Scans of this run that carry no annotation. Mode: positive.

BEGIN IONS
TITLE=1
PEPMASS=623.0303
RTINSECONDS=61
269.9393 4
287.9488 6
289.9428 8
290.0065 3
290.9262 4
291.9416 5
329.9568 5
331.9548 10
333.9510 5
351.9615 9
352.9460 4
353.9550 7
373.9603 3
391.9749 3
393.9707 25
395.9655 5
411.9818 4
413.9768 12
415.9730 15
455.9872 23
457.9853 7
475.9942 28
477.9910 47
478.9900 7
540.0081 98
541.0098 14
558.0194 39
623.0353 100
END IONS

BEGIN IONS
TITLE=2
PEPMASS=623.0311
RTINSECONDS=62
125.9918 4
204.9747 4
269.9370 5
287.9478 5
289.9419 7
290.9284 5
291.9391 4
329.9563 4
331.9539 12
349.9646 5
351.9585 8
352.9492 4
353.9511 5
373.9635 4
393.9687 25
395.9655 6
413.9760 16
415.9726 15
455.9868 23
457.9850 7
475.9956 24
477.9883 46
478.9884 4
540.0059 100
541.0093 12
558.0166 39
559.0145 5
623.0320 95
END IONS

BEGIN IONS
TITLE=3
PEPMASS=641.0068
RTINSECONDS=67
268.9880 7
330.9899 8
353.9511 6
401.0304 7
455.9691 5
538.0095 8
539.9940 7
582.0035 11
583.8438 6
601.9025 7
601.9555 5
602.0239 100
603.0234 18
622.0289 7
641.0101 17
END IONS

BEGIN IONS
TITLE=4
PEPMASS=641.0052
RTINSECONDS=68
274.9315 5
301.0026 5
327.9907 5
339.3945 6
353.9601 4
378.0159 4
460.0158 5
518.0067 11
540.0192 6
582.0186 9
601.9413 10
602.0277 100
603.0223 19
603.0573 13
604.0164 5
621.1862 5
622.0239 5
637.9799 15
641.0057 14
END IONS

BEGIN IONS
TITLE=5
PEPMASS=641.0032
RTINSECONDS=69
124.0325 5
125.9764 5
248.9872 6
373.9654 6
435.9857 5
517.9915 8
538.0162 5
562.0076 6
602.0252 100
603.0220 19
604.0284 8
641.0027 10
END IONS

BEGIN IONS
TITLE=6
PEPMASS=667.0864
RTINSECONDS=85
125.9911 3
236.9548 3
237.2391 3
268.9807 3
457.9788 3
506.8440 3
540.0089 13
558.0117 2
580.8459 3
602.0306 7
619.9854 3
621.9405 4
622.0278 100
623.0372 11
END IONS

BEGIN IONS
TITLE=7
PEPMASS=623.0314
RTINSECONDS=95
245.9370 3
269.9361 4
287.9474 4
289.9415 7
291.9368 3
329.9559 4
331.9524 11
351.9594 9
353.9547 3
393.9699 20
395.9650 4
413.9766 13
415.9710 12
455.9865 18
457.9814 6
475.9932 20
477.9892 37
478.9863 4
540.0057 100
541.0099 11
558.0159 30
559.0224 4
623.0321 96
END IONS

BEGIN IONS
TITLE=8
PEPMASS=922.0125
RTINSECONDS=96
192.9452 3
211.9401 2
266.8858 2
308.8718 3
335.0345 3
430.8547 2
506.9203 3
606.9272 2
622.0341 3
629.9263 3
678.9988 3
790.0074 4
905.8118 2
922.0082 100
END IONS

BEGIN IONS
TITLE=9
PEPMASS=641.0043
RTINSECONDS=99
329.0023 4
395.9745 5
416.8909 4
447.0492 4
455.9792 6
517.9434 4
518.0022 4
523.0948 4
540.0059 14
582.0204 11
583.0287 6
601.8685 5
601.9193 5
602.0239 100
603.0165 19
622.0170 4
637.9857 3
641.0098 13
END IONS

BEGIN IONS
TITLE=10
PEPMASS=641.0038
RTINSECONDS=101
209.0273 3
268.9136 3
273.0386 3
331.9517 5
413.9878 3
518.0118 5
519.9800 3
521.9831 3
540.0037 9
582.0403 6
602.0264 100
602.9230 3
602.9567 3
603.0178 9
641.0018 11
END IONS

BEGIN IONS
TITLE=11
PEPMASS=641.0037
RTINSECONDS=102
280.9738 4
289.9221 4
309.0055 3
324.9524 4
337.0082 4
446.8783 4
478.0020 5
498.9763 4
517.9924 5
525.8212 3
537.9995 5
539.9917 4
562.0096 3
582.0188 9
601.9656 9
602.0276 100
602.9091 5
602.9958 5
603.0389 17
622.0388 6
END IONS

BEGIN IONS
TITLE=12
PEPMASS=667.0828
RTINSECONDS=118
125.9661 4
230.0636 4
457.9872 3
476.0095 7
539.9457 4
540.0062 16
541.0265 4
558.0195 4
576.8545 4
582.0044 4
602.0242 7
603.0156 4
621.9522 5
622.0300 100
623.0425 13
624.0891 4
END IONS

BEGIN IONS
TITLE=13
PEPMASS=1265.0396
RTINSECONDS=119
309.2878 6
475.1710 5
504.7497 5
541.8627 6
643.9289 10
644.0112 100
644.9257 8
645.0243 19
646.0378 10
691.4742 6
1007.9407 6
END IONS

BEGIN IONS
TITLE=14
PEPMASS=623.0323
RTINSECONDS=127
125.9908 4
204.9731 3
269.9373 5
274.9342 4
287.9474 5
289.9428 8
290.9254 5
291.9401 4
309.9516 4
329.9586 4
331.9541 14
333.9507 4
351.9602 8
353.9551 5
373.9647 4
393.9697 24
413.9758 15
415.9720 13
455.9856 19
457.9829 7
475.9926 22
477.9895 38
478.9853 4
540.0060 100
541.0081 12
558.0167 35
559.0200 4
623.0319 92
END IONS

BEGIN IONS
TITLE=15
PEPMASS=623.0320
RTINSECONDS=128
269.9356 4
287.9465 4
289.9421 7
290.9288 5
291.9348 5
329.9602 5
331.9526 13
349.9624 4
351.9609 8
353.9552 5
373.9606 4
393.9691 23
395.9654 5
413.9750 15
415.9709 15
455.9862 19
457.9824 7
475.9922 21
477.9884 44
478.9909 4
540.0055 100
541.0091 12
558.0173 35
559.0190 5
623.0318 98
END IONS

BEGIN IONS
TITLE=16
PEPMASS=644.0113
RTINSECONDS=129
125.9888 8
138.9915 8
179.9812 6
265.9408 6
270.9113 9
288.9418 5
290.9321 6
381.9415 6
422.8843 7
425.0417 6
435.9821 6
455.9874 7
459.9503 7
519.9852 8
538.0137 11
540.0032 6
542.0005 10
562.0136 12
577.9669 7
582.0090 12
602.0201 100
603.0220 20
617.9882 10
637.9754 14
639.9429 9
639.9982 9
641.0048 6
644.0148 72
END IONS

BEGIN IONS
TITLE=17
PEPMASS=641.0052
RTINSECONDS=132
332.9526 4
416.8949 4
457.9684 4
478.0023 9
523.0087 4
538.0128 8
540.0087 13
542.0085 5
562.0350 5
582.0215 12
601.9065 5
602.0203 100
603.0255 22
604.0488 4
634.7959 5
641.0044 20
END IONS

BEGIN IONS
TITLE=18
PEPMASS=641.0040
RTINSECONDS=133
276.0173 4
374.9710 3
512.0107 3
518.0122 4
540.0014 11
582.0220 7
601.8934 4
601.9320 5
602.0204 100
603.0247 12
604.0303 5
637.9800 13
638.9649 5
641.0062 19
END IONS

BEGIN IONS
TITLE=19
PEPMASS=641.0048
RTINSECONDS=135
125.9778 5
204.9596 7
248.9838 5
286.9259 6
440.9939 5
455.9804 7
518.0060 8
522.5715 5
538.0158 5
539.9764 7
540.0200 6
582.0187 9
583.0333 6
601.9416 16
602.0160 100
603.0029 15
641.0079 16
END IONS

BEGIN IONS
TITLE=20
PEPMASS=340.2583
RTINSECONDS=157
96.0817 26
113.1043 5
114.0928 62
164.0949 6
183.0084 5
193.0317 7
208.1792 10
209.1628 100
210.1642 19
226.1906 24
227.1764 24
228.1759 10
240.8267 6
298.9081 5
313.0791 4
322.2429 64
323.2515 24
340.2622 33
END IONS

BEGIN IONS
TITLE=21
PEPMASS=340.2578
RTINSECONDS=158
96.0822 17
97.0791 2
113.1097 13
114.0909 31
192.1209 3
209.1641 100
210.1671 12
226.1887 16
227.1750 34
228.1810 6
322.2472 49
323.2520 12
340.2593 40
END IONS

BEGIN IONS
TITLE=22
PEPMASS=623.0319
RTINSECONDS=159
269.9376 5
287.9479 5
289.9425 7
290.9283 4
291.9375 4
329.9589 4
331.9535 12
333.9497 4
351.9604 7
352.9442 3
353.9556 5
373.9614 5
393.9702 23
395.9691 4
413.9767 16
415.9738 13
416.9596 4
455.9879 18
457.9827 6
475.9945 22
477.9895 39
478.9870 5
540.0080 100
541.0107 12
558.0178 33
623.0357 89
END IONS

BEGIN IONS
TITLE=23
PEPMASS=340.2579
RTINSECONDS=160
96.0786 5
97.0646 3
97.0805 5
113.1056 24
114.0930 72
115.0740 4
130.0465 3
191.1568 4
208.1788 7
209.1654 100
210.1685 14
224.1659 3
226.1904 23
227.1254 3
227.1753 72
228.1722 7
229.1662 3
322.2499 68
323.2534 14
340.2584 53
END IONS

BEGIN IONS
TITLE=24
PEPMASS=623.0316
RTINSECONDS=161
125.9921 4
269.9376 5
274.9335 4
287.9454 5
289.9405 7
291.9365 5
311.9464 4
329.9577 4
331.9529 11
333.9483 5
351.9584 9
352.9442 4
353.9555 5
373.9615 4
393.9705 24
395.9653 4
413.9770 15
415.9716 15
455.9869 21
457.9840 5
475.9923 24
477.9886 38
478.9884 5
540.0057 100
541.0098 13
558.0159 32
559.0189 4
623.0320 94
END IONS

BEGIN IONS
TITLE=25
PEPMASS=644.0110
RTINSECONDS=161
123.9974 8
188.0068 6
207.9534 5
228.9257 5
250.9502 7
272.9342 6
311.9404 6
419.0986 6
455.9898 5
476.0096 7
517.9956 6
520.0093 7
540.0074 11
542.0143 8
562.0200 6
582.0035 13
602.0167 100
603.0095 12
603.0510 15
622.0042 7
639.9753 7
644.0080 69
END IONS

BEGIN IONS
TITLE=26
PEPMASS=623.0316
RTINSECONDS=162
267.9422 3
269.9381 4
287.9512 4
289.9439 7
290.9305 5
291.9435 5
309.9520 4
311.9541 4
329.9626 6
331.9554 12
333.9556 3
351.9647 11
353.9595 4
373.9663 4
393.9750 24
395.9704 5
413.9816 16
415.9763 15
455.9917 21
457.9892 6
475.9998 23
477.9938 43
478.9976 5
540.0120 100
541.0155 13
558.0215 34
559.0289 4
623.0383 91
END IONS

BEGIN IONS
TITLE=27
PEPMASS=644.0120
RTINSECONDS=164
135.0814 8
145.0167 6
156.0735 6
269.9428 6
282.1160 6
288.9248 9
297.9911 9
318.7576 6
386.9435 6
393.9696 6
417.1580 6
455.9850 7
474.1583 6
517.9863 7
519.0361 7
540.0032 11
562.0095 12
577.9572 9
582.0247 11
598.9979 6
601.9250 6
602.0194 100
603.0283 20
604.0170 6
619.9517 9
622.0511 8
639.9670 12
644.0082 34
END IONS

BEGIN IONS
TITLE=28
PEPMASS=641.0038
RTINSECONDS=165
138.0446 4
249.0589 4
271.0171 4
336.8288 4
342.9831 3
347.0946 4
385.1881 4
410.1373 4
448.9129 4
479.9732 5
499.0797 5
519.9993 4
540.0049 16
540.9927 3
562.0299 4
582.0150 6
602.0236 100
603.0372 8
622.0346 6
637.9621 4
641.0074 19
END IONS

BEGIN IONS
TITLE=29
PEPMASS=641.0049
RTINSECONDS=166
191.0836 4
232.8656 4
270.0131 4
374.0182 4
455.9932 6
518.0010 7
538.0107 4
540.0029 9
561.9960 4
581.9976 6
601.9533 8
602.0180 100
602.9828 5
603.0248 22
604.0153 4
621.9784 4
622.0198 6
623.0472 4
637.9630 4
639.3447 4
641.0062 24
END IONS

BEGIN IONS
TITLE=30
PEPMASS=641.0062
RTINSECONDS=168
145.0610 3
256.9520 3
291.9423 4
293.0413 4
358.9541 3
370.0142 3
376.9118 3
424.9145 4
426.9542 3
455.1651 3
455.9810 3
500.9406 3
505.7321 4
518.0034 5
524.5782 3
540.0025 3
541.0045 4
578.7533 3
582.0229 3
601.9201 3
602.0220 100
603.0221 19
604.0393 4
641.0008 8
END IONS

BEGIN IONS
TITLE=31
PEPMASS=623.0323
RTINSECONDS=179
159.0907 4
269.9366 4
274.9321 3
287.9462 5
289.9425 7
290.9277 4
291.9391 4
329.9553 4
331.9528 12
351.9594 9
353.9539 5
393.9689 24
395.9624 4
413.9757 14
415.9710 14
455.9863 21
457.9816 7
475.9924 25
477.9885 40
478.9816 4
540.0054 100
541.0077 12
558.0161 33
559.0179 4
623.0313 95
END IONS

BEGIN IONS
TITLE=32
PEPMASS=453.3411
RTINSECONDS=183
96.0787 8
113.1098 11
114.0618 8
114.0923 32
115.0919 8
162.0559 5
191.1538 5
208.1489 5
208.1755 13
209.1628 94
210.1421 9
210.1735 10
218.1233 4
226.1893 30
227.0931 4
227.1742 34
228.1582 62
290.9443 5
322.2495 85
323.2480 29
324.2499 8
339.2706 13
340.2612 11
341.2595 10
435.3333 86
436.3355 27
437.3269 6
453.3409 100
END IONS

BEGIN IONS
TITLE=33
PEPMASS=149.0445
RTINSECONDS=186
133.0121 100
END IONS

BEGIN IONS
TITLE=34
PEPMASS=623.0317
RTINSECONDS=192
125.9906 4
269.9368 4
287.9473 4
289.9404 8
290.9261 4
291.9364 4
331.9522 13
333.9482 4
351.9595 9
353.9534 6
373.9643 4
393.9704 22
395.9660 5
413.9769 14
415.9713 16
455.9882 19
457.9844 7
475.9946 25
477.9907 39
478.9864 5
540.0080 100
541.0099 11
558.0177 35
623.0356 98
END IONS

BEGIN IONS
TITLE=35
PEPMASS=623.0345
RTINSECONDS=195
125.9889 5
269.9320 5
287.9442 6
289.9426 7
290.9274 5
291.9379 6
309.9550 5
311.9406 4
331.9515 12
333.9533 4
351.9604 10
353.9549 5
373.9673 5
393.9694 21
395.9568 5
411.9873 4
413.9760 15
415.9768 15
455.9923 20
457.9808 7
476.0011 26
477.9933 41
478.9821 8
494.0085 4
540.0107 100
541.0104 12
558.0238 33
623.0388 97
END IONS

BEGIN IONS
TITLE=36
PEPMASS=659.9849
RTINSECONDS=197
104.0993 4
149.0261 4
168.0667 4
191.1162 4
197.0431 3
218.1360 4
241.0749 6
261.0917 4
270.9468 6
283.0192 3
290.9236 4
302.8484 4
307.0096 4
348.8719 5
502.7724 3
511.0763 3
512.9130 3
534.8159 3
602.0236 24
641.0037 3
657.3703 100
658.3759 54
END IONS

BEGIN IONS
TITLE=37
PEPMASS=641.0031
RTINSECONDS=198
197.0780 8
199.0939 6
201.0871 10
201.1209 6
229.1055 5
233.1228 6
280.1167 8
321.1155 6
343.1315 9
424.9453 5
460.0504 6
479.0398 5
516.9960 7
518.0106 7
526.2650 6
582.0263 7
602.0263 100
603.0285 28
604.0286 9
617.9722 5
622.0306 8
636.1335 6
END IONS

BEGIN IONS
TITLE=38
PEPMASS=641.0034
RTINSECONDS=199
117.0604 8
125.9483 4
139.0092 4
159.0372 4
193.0473 4
221.0885 6
227.1440 4
231.0548 4
255.1065 4
329.3213 4
332.8983 5
353.1396 4
424.1935 4
455.9850 4
460.9850 5
475.8398 4
513.9913 4
518.0255 4
519.9989 9
538.0326 4
540.0180 7
582.0287 6
602.0200 100
603.0301 12
604.0302 5
636.1393 4
637.9661 5
641.0016 14
END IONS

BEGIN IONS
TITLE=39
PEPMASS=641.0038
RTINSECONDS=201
123.9949 7
155.0791 7
159.1019 5
234.0897 5
244.8815 5
258.0051 6
321.0365 7
327.1060 6
349.9624 7
371.9407 7
389.1136 6
391.0602 6
411.8102 6
437.5365 6
448.0040 5
455.9887 7
471.1102 8
518.0125 7
540.0070 8
541.9898 6
561.9995 6
581.9715 6
593.7861 6
602.0195 100
603.0289 15
604.0468 5
END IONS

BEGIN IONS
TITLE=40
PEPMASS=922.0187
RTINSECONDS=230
102.0559 3
158.0866 3
163.0728 4
170.0722 3
181.0987 3
183.1173 2
191.1422 3
227.0789 3
283.1161 2
304.0453 3
368.9583 2
385.0571 2
413.1494 3
482.7869 2
622.0261 3
643.1534 2
644.0151 4
661.8682 3
789.8797 3
886.8261 3
922.0106 100
END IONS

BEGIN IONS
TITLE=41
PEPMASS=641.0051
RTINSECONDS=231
107.0381 7
168.0643 6
170.0594 4
186.0478 5
223.0970 5
253.0543 5
256.1082 5
281.0367 5
281.1917 5
322.2045 5
325.1707 5
332.1284 8
354.0667 5
416.2576 6
417.9583 5
425.1907 5
467.4652 4
518.0065 5
582.0073 8
597.9658 4
601.9229 7
602.0222 100
603.0273 18
637.9779 5
END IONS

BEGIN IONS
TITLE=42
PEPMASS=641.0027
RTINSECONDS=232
120.0800 7
202.9675 8
221.0427 7
241.1394 7
290.9853 7
314.1522 13
327.9893 7
331.0983 7
334.0217 8
366.1372 7
500.7719 7
501.9136 7
540.0123 7
543.2669 11
561.0351 7
577.2361 7
582.0120 7
602.0228 100
603.0236 19
622.0400 8
641.0022 9
END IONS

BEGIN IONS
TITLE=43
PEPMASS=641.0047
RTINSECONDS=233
97.9936 5
106.0512 6
120.9981 5
145.9825 5
179.0421 4
193.1324 5
198.0810 5
232.0630 6
274.8445 4
276.0813 5
311.3081 5
318.9571 6
359.0088 6
403.0555 4
433.0764 5
455.9817 6
475.9027 5
491.0059 5
519.9921 6
521.2440 6
538.0107 8
541.0247 8
547.1235 5
582.0156 10
602.0243 100
622.0343 7
639.3692 5
END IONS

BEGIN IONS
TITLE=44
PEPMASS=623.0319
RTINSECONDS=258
125.9914 4
269.9364 4
274.9316 4
287.9451 5
289.9423 7
290.9276 4
291.9390 5
331.9531 13
333.9481 5
349.9614 4
351.9585 8
353.9542 5
373.9637 5
391.9725 4
393.9698 24
395.9636 4
413.9755 15
415.9710 13
416.9581 4
455.9877 21
457.9835 6
475.9913 24
477.9880 42
478.9876 4
540.0058 100
541.0075 15
558.0163 37
623.0315 89
END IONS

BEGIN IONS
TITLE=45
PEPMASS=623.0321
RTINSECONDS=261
125.9906 4
269.9375 5
274.9291 4
287.9458 4
289.9404 7
290.9266 5
291.9370 4
331.9525 13
333.9492 4
351.9592 11
352.9410 3
353.9554 5
373.9633 6
393.9696 23
395.9670 4
413.9757 16
415.9698 14
455.9860 20
457.9837 6
475.9927 20
477.9893 38
478.9898 5
540.0051 100
541.0081 13
558.0160 32
623.0314 89
END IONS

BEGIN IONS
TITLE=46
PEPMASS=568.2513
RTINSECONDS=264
123.1178 5
135.0798 3
137.0597 56
138.0633 5
147.1160 3
161.0948 5
165.0974 5
167.1078 4
173.0223 13
175.1136 4
179.1035 8
193.1216 8
203.1787 8
213.1611 7
221.1965 4
231.1740 21
232.1741 7
249.1836 41
250.1888 10
277.1326 5
277.1787 100
278.1815 30
295.1905 17
351.2122 35
352.2191 17
364.2118 12
365.2113 5
431.1803 11
END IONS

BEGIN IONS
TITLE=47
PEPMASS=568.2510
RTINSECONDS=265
95.0907 3
109.1030 3
111.0444 5
125.0014 7
137.0577 23
138.0639 8
161.0954 4
173.0190 3
179.1125 3
184.0750 100
185.0760 4
186.0801 7
203.1831 6
205.1974 4
221.1838 4
231.1745 12
242.0448 7
249.1866 25
251.0896 5
277.1783 62
278.1808 10
279.1818 6
295.1838 9
351.2156 25
352.2133 6
364.2128 5
383.2197 3
549.2831 4
END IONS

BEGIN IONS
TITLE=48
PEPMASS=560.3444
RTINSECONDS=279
104.1076 100
105.1094 7
109.1001 5
132.1002 42
133.1036 8
155.0617 5
164.9243 6
171.1188 5
197.0438 4
268.1970 4
270.0512 5
270.8784 4
273.0250 4
275.9409 4
283.1641 4
295.2068 5
296.8138 5
335.9128 4
353.0520 4
358.1435 5
420.2166 4
517.2570 6
530.3661 4
560.3419 90
END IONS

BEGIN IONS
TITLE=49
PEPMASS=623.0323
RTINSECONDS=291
269.9332 4
287.9422 5
289.9405 8
290.9256 5
311.9410 4
329.9597 4
331.9504 12
333.9446 3
351.9550 10
352.9425 4
353.9488 5
373.9615 4
393.9658 22
395.9639 4
411.9753 3
413.9717 15
415.9683 13
455.9833 20
457.9770 7
475.9873 23
477.9847 42
478.9838 5
540.0020 100
541.0054 10
558.0150 32
559.0184 6
623.0296 95
END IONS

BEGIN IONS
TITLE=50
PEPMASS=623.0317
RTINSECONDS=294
125.9916 5
269.9371 4
289.9434 8
290.9264 4
331.9532 11
333.9482 4
351.9615 8
352.9435 4
353.9510 3
373.9620 4
393.9694 21
395.9654 4
413.9763 12
415.9714 15
455.9890 21
457.9823 5
475.9934 24
477.9887 37
478.9854 4
540.0050 100
541.0087 10
558.0172 35
559.0181 4
623.0314 93
END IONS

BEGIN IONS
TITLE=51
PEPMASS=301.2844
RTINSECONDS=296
96.0908 4
119.0892 4
131.0961 4
145.0268 3
149.0200 4
151.9368 5
154.8686 5
183.1748 12
184.0782 5
214.9919 4
221.1353 4
224.1144 3
240.2311 100
241.2321 25
242.2388 3
268.9639 5
283.1640 4
285.0278 4
END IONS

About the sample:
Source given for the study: Coral
Acquired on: Q Exactive
Material: whole coral
Title: Coral Organelles
Keywords: Coral, non-targted metabolomics
Accession: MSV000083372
